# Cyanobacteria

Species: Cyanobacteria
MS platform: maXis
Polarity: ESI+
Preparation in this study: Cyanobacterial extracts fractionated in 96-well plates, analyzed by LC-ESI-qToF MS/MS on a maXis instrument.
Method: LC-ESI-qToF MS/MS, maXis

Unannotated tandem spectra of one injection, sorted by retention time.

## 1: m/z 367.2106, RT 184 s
135.0856   998, 149.0607   891
153.1006   980, 175.1122   909
181.1044   784, 183.0811   784
185.1144   784, 193.0841   1248
199.0226   802, 201.0776   802
213.1292   838, 217.0112   802
218.1239   838, 221.1058   891
251.1295   856, 259.0848   963
282.9454   980, 295.0866   891
300.7722   838, 306.1601   945
312.1769   980, 347.1823   1301
348.1964   802, 349.1926   1283
352.2506   1123, 365.1141   909
365.1935   2532, 367.2083   10000

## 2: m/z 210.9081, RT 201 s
98.9782   876, 101.0625   760
102.9660   1174, 109.0673   1471
124.9031   859, 125.9843   777
126.9014   926, 128.9815   3818
129.9902   10000, 130.9401   760
130.9780   1372, 135.0162   843
135.0537   1637, 143.9560   2727
144.9648   6001, 145.9541   4727
146.9612   9043, 147.9660   909
148.1178   744, 149.1296   810
174.9187   1322, 176.9195   1421
177.1605   975, 191.9132   843
193.1200   793, 195.1388   1041
208.9088   5552, 210.9055   9141

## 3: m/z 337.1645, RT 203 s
135.0405   1576, 138.0747   1248
139.1150   1138, 140.1098   1160
150.1036   1094, 165.0499   4004
179.0665   10000, 180.0710   2778
182.9466   1160, 190.1007   1116
205.0814   2189, 207.0979   1334
215.9981   1116, 219.0983   2998
225.1821   1248, 232.1106   1116
233.1153   2756, 234.1084   1816
237.0819   1116, 259.1088   1160
277.1075   1182, 279.1168   1160
299.1936   1160, 303.1501   1400
334.2777   1204, 335.2190   2123
335.2762   2668, 337.1609   4246

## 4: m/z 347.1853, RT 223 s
143.0865   170, 149.0563   170
153.0363   167, 177.0902   274
181.0800   211, 195.1058   234
207.0980   822, 208.0227   174
212.9140   191, 219.1094   187
233.8562   187, 261.1502   274
262.1508   297, 263.1246   351
268.0981   224, 268.1337   174
273.1854   170, 289.1456   264
303.1552   591, 311.8520   170
313.1784   254, 315.1895   281
330.1143   174, 331.1835   311
332.2012   261, 345.1710   204
345.2394   424, 347.1825   10000

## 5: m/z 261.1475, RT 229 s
107.0852   6003, 119.0876   6751
129.0646   8249, 131.0860   5501
133.0737   6003, 133.0989   7624
143.0819   9629, 152.0360   5876
169.9750   6003, 171.1343   5501
174.1127   7002, 179.1117   6126
181.1206   10000, 184.0626   6501
188.1489   7253, 188.9791   5876
189.1278   5501, 192.9817   5625
196.0936   6377, 201.1397   6751
203.0211   5625, 219.1056   7002
221.1561   6250, 223.0901   6628
229.1578   5752, 231.1282   7376
258.1035   6377, 259.1438   8503

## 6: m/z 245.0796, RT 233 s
98.0635   762, 117.0689   692
140.1426   762, 144.0453   851
148.0427   692, 153.0931   745
156.0476   727, 160.9966   905
162.9674   727, 167.0477   727
169.0136   727, 170.0528   833
183.1645   709, 184.1193   745
185.0928   727, 185.1361   815
189.1248   762, 196.1660   886
198.1222   762, 198.9664   709
199.1657   886, 202.0099   1223
203.1054   1365, 204.1042   905
207.9827   780, 220.9725   851
241.0791   727, 245.0782   10000

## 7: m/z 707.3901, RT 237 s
61.0798   575, 151.0365   552
165.0483   667, 188.0808   552
195.0989   552, 205.0783   816
205.1395   517, 206.0927   575
206.1242   1265, 207.0981   1241
207.1349   598, 221.1156   1379
226.9505   621, 255.0845   529
261.1423   931, 279.1174   1288
289.1270   529, 318.3850   529
319.1531   621, 331.1867   1655
332.1930   977, 347.1771   621
353.1815   563, 363.1515   701
365.1930   10000, 366.1989   2632
367.1959   690, 705.3383   724

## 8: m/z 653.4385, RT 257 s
109.0247   348, 123.0639   374
241.0764   339, 243.0831   313
246.1743   374, 249.0912   331
253.0923   339, 274.0789   313
274.2132   1982, 275.2188   409
276.2127   356, 309.2012   322
323.1835   304, 324.1825   331
329.1106   313, 338.2124   10000
339.2144   1974, 340.2124   1765
341.2196   435, 341.7222   383
375.3906   331, 386.0623   470
397.1779   296, 442.8069   365
477.0767   331, 478.2207   339
557.0646   304, 559.9432   356

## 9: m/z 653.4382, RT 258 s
99.0834   279, 150.0867   230
191.8942   312, 247.1983   301
272.0530   257, 274.2131   1586
276.2320   224, 319.7542   262
323.1837   317, 333.8359   208
338.2114   10000, 338.8599   235
339.2154   2532, 339.3423   224
340.2115   897, 437.1835   246
554.9388   219, 609.0077   224
653.4401   273

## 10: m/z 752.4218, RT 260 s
152.0165   262, 172.0469   269
173.0194   269, 207.0367   269
219.0302   275, 235.8758   307
248.1892   269, 249.0302   320
249.1433   282, 256.9091   256
274.2125   1261, 278.1531   294
296.2366   320, 319.1597   275
324.1535   282, 338.2115   10000
339.2164   2258, 340.2097   467
347.1888   262, 350.1694   288
389.1847   416, 411.1727   480
413.2214   320, 435.8232   282
437.1936   9595, 438.1956   3486
439.1963   326, 452.9279   275

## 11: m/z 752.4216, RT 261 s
274.2123   1088, 275.2210   219
303.1293   213, 338.2115   9385
339.2152   2104, 340.2133   405
341.2144   210, 437.1929   10000
438.1949   2065, 439.1964   795

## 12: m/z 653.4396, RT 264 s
274.2135   1445, 275.2155   319
323.1852   237, 338.2120   10000
339.2141   2067, 340.2107   638
